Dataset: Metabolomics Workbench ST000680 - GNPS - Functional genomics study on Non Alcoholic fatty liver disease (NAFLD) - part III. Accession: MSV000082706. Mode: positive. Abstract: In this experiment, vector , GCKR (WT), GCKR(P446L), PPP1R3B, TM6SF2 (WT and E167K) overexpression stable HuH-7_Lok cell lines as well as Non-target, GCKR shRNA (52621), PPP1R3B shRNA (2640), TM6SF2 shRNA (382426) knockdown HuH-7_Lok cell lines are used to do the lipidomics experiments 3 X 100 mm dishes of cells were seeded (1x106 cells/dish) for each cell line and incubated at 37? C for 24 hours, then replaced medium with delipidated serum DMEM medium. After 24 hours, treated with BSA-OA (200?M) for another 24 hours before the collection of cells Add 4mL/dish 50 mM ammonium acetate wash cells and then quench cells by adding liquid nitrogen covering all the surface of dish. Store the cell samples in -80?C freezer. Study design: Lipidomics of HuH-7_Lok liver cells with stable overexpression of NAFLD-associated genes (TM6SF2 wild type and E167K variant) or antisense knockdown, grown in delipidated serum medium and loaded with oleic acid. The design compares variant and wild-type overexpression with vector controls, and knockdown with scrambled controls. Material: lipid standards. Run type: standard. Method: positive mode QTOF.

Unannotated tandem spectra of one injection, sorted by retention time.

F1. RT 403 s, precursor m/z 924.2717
**s above 50% of base peak** 924.2674
**m 10-50%** 341.0171 355.0698 371.1006 429.0881 445.1196 889.2316
**w below 10%** 221.0836 223.0628 266.9988 281.0502 297.0809 415.0363 503.1062 519.1372 577.1257 651.1434 873.2001

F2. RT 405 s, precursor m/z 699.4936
**s above 50% of base peak** 699.4913
**m 10-50%** 579.5342 601.5110

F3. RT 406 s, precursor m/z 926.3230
**s above 50% of base peak** 355.0699 357.0674 371.1011 373.0987 429.0879 431.0866 891.2303
**m 10-50%** 266.9992 281.0510 341.0170 342.0176 343.0168 356.0683 372.1015 430.0887 445.1199 446.1186 447.1154

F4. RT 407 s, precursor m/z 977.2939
**s above 50% of base peak** 977.2916
**w below 10%** 69.0477 71.0616 699.4943 917.0050 917.3908 917.4496

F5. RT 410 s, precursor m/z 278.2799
**s above 50% of base peak** 149.0225 205.0859
**m 10-50%** 98.9751 158.0128 243.1270
**w below 10%** 121.0278 158.0042 158.9942 218.0349 218.0657 261.2347

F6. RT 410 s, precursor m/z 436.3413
**s above 50% of base peak** 436.3431
**m 10-50%** 149.0241 354.3733 377.1194 391.2634 391.2816
**w below 10%** 88.1130 167.0307 217.0669 261.0423 279.1563 391.3094 419.2764 419.3099 419.3299

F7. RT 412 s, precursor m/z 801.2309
**s above 50% of base peak** 801.2195
**m 10-50%** 801.0338 801.2697 801.4577 801.6490
**w below 10%** 801.4352 801.4972 801.5232

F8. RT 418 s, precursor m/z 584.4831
**s above 50% of base peak** 549.4501 584.4758
**m 10-50%** 567.4568
**w below 10%** 139.0373 149.0935 195.0963 211.0968 223.0892 225.0093 241.1065 279.1566 453.4081 465.3954 493.3671 493.3943 507.3477 527.3945 567.5123

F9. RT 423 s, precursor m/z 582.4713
**s above 50% of base peak** 463.3804 582.4717
**m 10-50%** 165.0909 193.0868 211.0978
**w below 10%** 137.0947 302.1427 303.1442 304.1483 311.2650 547.4836 565.4632

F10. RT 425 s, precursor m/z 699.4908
**s above 50% of base peak** 699.4938
**m 10-50%** 579.5338 601.5129
**w below 10%** 120.9677 253.2494 429.2469 682.4742

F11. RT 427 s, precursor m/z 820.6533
**s above 50% of base peak** 762.6015
**m 10-50%** 184.0718 820.6550

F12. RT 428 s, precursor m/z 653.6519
**s above 50% of base peak** 534.5277
**m 10-50%** 102.1265 264.2671 516.5187 552.5428
**w below 10%** 252.2694 282.2782 535.5307 536.5061 536.5337

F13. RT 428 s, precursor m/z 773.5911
**s above 50% of base peak** 762.5989
**m 10-50%** 184.0719 725.5182 773.5931
**w below 10%** 492.3483 579.5461 601.5051 601.5459 725.4904 760.1696

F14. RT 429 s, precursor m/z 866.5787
**s above 50% of base peak** 784.5807 866.5872
**m 10-50%** 725.5060
**w below 10%** 355.0714 357.0649 373.0997 429.1019 574.5307 579.5519 601.5229 725.5493

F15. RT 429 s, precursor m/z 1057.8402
**s above 50% of base peak** 782.0765 1057.8467
**m 10-50%** 492.3415 781.5751 800.5493
**w below 10%** 489.0674 493.3634 579.5621 646.4581 646.9500 762.6154 763.6135 782.6074 1054.4819

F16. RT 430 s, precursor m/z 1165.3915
**s above 50% of base peak** 784.5823 1165.3833
**w below 10%** 601.5023 725.5145 785.5992

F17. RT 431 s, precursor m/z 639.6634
**s above 50% of base peak** 88.1123 534.5235
**m 10-50%** 264.2675 552.5349
**w below 10%** 252.2658 282.2790 516.5020

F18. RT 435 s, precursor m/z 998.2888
**s above 50% of base peak** 998.2903
**m 10-50%** 355.0702 371.1013 429.0884 445.1201 963.2538
**w below 10%** 221.0835 223.0633 266.9984 281.0506 297.0823 341.0180 415.0367 503.1075 519.1388 725.1636 741.1964 947.2220

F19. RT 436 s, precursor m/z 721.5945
**s above 50% of base peak** 580.5383
**m 10-50%** 579.5352

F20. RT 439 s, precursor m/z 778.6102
**s above 50% of base peak** 778.6089
**m 10-50%** 579.5359 720.5538
**w below 10%** 59.0632 221.0459 371.3115 743.6175 743.6366 761.6134

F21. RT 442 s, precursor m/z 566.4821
**s above 50% of base peak** 465.3899 566.4780
**m 10-50%** 195.0983 264.2684 505.4715 531.4625 548.5453 549.4498
**w below 10%** 149.0889 177.0897 213.1108 222.1212 278.2838 447.3958 474.4017 493.3755 531.5023 549.3240

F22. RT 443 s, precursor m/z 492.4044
**s above 50% of base peak** 102.1287 492.4065
**w below 10%** 101.1111 363.1632 391.2867 475.2945

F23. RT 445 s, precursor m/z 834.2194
**s above 50% of base peak** 834.2224
**m 10-50%** 355.0685 371.1030
**w below 10%** 207.0400 223.0647 266.9963 281.0505 297.0726 297.0866 341.0173 429.0843 429.1158 445.1173 445.1551 503.1135 831.5754

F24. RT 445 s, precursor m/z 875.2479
**s above 50% of base peak** 875.2401
**w below 10%** 59.0639

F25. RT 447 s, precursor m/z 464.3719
**s above 50% of base peak** 464.3741
**m 10-50%** 74.0980 382.4040
**w below 10%** 417.3229 447.1165

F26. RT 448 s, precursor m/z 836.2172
**s above 50% of base peak** 836.2156
**m 10-50%** 281.0510
**w below 10%** 266.9967 355.0645 355.0948 356.0789 357.0589 357.0739 371.0944 372.0951 373.1094 429.0922 445.1266 446.1038 447.1031 558.4902 716.4839

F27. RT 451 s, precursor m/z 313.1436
**s above 50% of base peak** 91.0550 149.0224 313.1456
**m 10-50%** 205.0855 239.0723
**w below 10%** 65.0424 263.2345 296.1955

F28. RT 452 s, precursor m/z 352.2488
**s above 50% of base peak** 74.0972 352.2495
**w below 10%** 86.0962 279.1000

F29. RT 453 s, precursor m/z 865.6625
**s above 50% of base peak** 778.5515 865.6582
**m 10-50%** 304.2629
**w below 10%** 222.1871 805.4640

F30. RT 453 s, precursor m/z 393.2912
**s above 50% of base peak** 149.0216 393.2874
**m 10-50%** 150.0279 151.0291
**w below 10%** 57.0778 71.0932 72.0899 113.1371 167.0305 167.0417 168.0334 168.0446 169.0387 280.1568 281.1646
